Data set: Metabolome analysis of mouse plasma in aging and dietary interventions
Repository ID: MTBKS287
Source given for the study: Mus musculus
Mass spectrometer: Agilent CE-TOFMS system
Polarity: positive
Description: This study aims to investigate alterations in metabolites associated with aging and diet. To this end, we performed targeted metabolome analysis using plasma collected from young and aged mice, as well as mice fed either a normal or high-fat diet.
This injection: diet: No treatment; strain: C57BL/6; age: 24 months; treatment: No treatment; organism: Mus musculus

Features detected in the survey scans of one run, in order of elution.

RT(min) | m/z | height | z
18.27 | 66.160 | 1.3e4 | -
18.28 | 129.029 | 9.9e3 | -
18.28 | 311.254 | 4.4e3 | -
18.28 | 67.162 | 3.3e3 | -
18.29 | 66.024 | 8.8e3 | -
18.29 | 487.358 | 2.8e3 | -
18.29 | 51.106 | 2.5e3 | -
18.32 | 64.980 | 2.7e3 | -
18.34 | 457.352 | 3.0e3 | -
18.34 | 267.234 | 2.3e3 | -
18.37 | 421.354 | 2.6e3 | -
18.38 | 107.069 | 3.4e3 | -
18.38 | 87.079 | 2.5e3 | -
18.40 | 297.245 | 2.7e3 | -
18.42 | 101.009 | 2.7e3 | -
18.44 | 116.996 | 5.4e3 | -
18.44 | 413.323 | 3.4e3 | -
18.44 | 67.190 | 3.0e3 | -
18.45 | 203.078 | 2.6e3 | -
18.46 | 66.352 | 6.3e3 | -
18.46 | 219.054 | 4.9e3 | -
18.46 | 162.990 | 4.5e3 | -
18.46 | 135.023 | 3.7e3 | -
18.47 | 66.239 | 7.9e3 | -
18.47 | 66.615 | 4.3e3 | -
18.50 | 162.995 | 3.0e3 | -
18.50 | 297.238 | 2.7e3 | -
18.53 | 66.182 | 1.3e4 | -
18.53 | 107.072 | 3.0e3 | -
18.53 | 83.149 | 2.5e3 | -
18.53 | 252.015 | 2.4e3 | -
18.55 | 204.032 | 3.0e3 | -
18.56 | 66.521 | 5.0e3 | -
18.57 | 69.000 | 5.0e3 | -
18.60 | 66.160 | 1.3e4 | -
18.62 | 311.260 | 4.0e3 | -
18.62 | 385.290 | 2.8e3 | -
18.62 | 297.245 | 2.4e3 | -
18.63 | 66.634 | 4.4e3 | -
18.63 | 68.020 | 4.3e3 | -
18.63 | 67.025 | 3.1e3 | -
18.63 | 101.009 | 2.3e3 | -
18.64 | 129.033 | 9.0e3 | -
18.64 | 66.432 | 5.6e3 | -
18.65 | 65.968 | 9.1e3 | -
18.66 | 413.323 | 3.7e3 | -
18.66 | 64.980 | 2.7e3 | -
18.67 | 66.181 | 1.2e4 | -
18.67 | 93.050 | 3.5e3 | -
18.67 | 67.209 | 3.1e3 | -
18.68 | 66.785 | 3.9e3 | -
18.68 | 205.080 | 2.5e3 | -
18.69 | 66.837 | 3.4e3 | -
18.69 | 251.073 | 2.9e3 | -
18.70 | 129.033 | 9.2e3 | -
18.70 | 66.366 | 6.2e3 | -
18.70 | 132.066 | 4.9e3 | -
18.73 | 66.024 | 8.4e3 | -
18.73 | 223.102 | 2.3e3 | -
18.74 | 487.358 | 2.9e3 | -
18.76 | 97.171 | 5.0e3 | -
18.76 | 67.365 | 2.4e3 | -
18.77 | 297.238 | 3.0e3 | 1
18.77 | 64.980 | 2.8e3 | -
18.78 | 107.072 | 3.7e3 | -
18.80 | 165.008 | 2.6e3 | -
18.80 | 201.111 | 2.3e3 | -
18.82 | 66.512 | 5.1e3 | -
18.83 | 162.995 | 3.8e3 | -
18.83 | 66.822 | 3.6e3 | -
18.83 | 66.898 | 3.3e3 | -
18.83 | 429.319 | 2.4e3 | -
18.84 | 116.996 | 5.5e3 | -
18.84 | 311.260 | 3.9e3 | -
18.85 | 297.245 | 2.9e3 | -
18.85 | 165.014 | 2.3e3 | -
18.86 | 93.053 | 3.7e3 | -
18.87 | 55.037 | 1.0e4 | -
18.89 | 487.358 | 2.8e3 | -
18.89 | 164.984 | 2.4e3 | -
18.90 | 203.078 | 2.7e3 | -
18.92 | 162.990 | 4.5e3 | -
18.92 | 307.086 | 3.9e3 | 2
18.92 | 135.028 | 3.8e3 | -
18.93 | 129.033 | 9.5e3 | -
18.93 | 87.080 | 2.5e3 | -
18.94 | 267.228 | 2.3e3 | -
18.95 | 125.039 | 2.8e3 | -
18.95 | 183.211 | 2.4e3 | -
18.96 | 311.254 | 4.6e3 | -
18.96 | 51.106 | 2.3e3 | -
18.98 | 67.493 | 2.3e3 | -
18.99 | 84.959 | 2.5e3 | -
19.00 | 66.296 | 6.8e3 | -
19.00 | 68.017 | 4.1e3 | -
19.00 | 165.014 | 2.7e3 | -
19.02 | 66.469 | 5.2e3 | -
19.04 | 385.291 | 2.8e3 | -
19.05 | 66.230 | 8.2e3 | -
19.05 | 487.366 | 2.8e3 | -
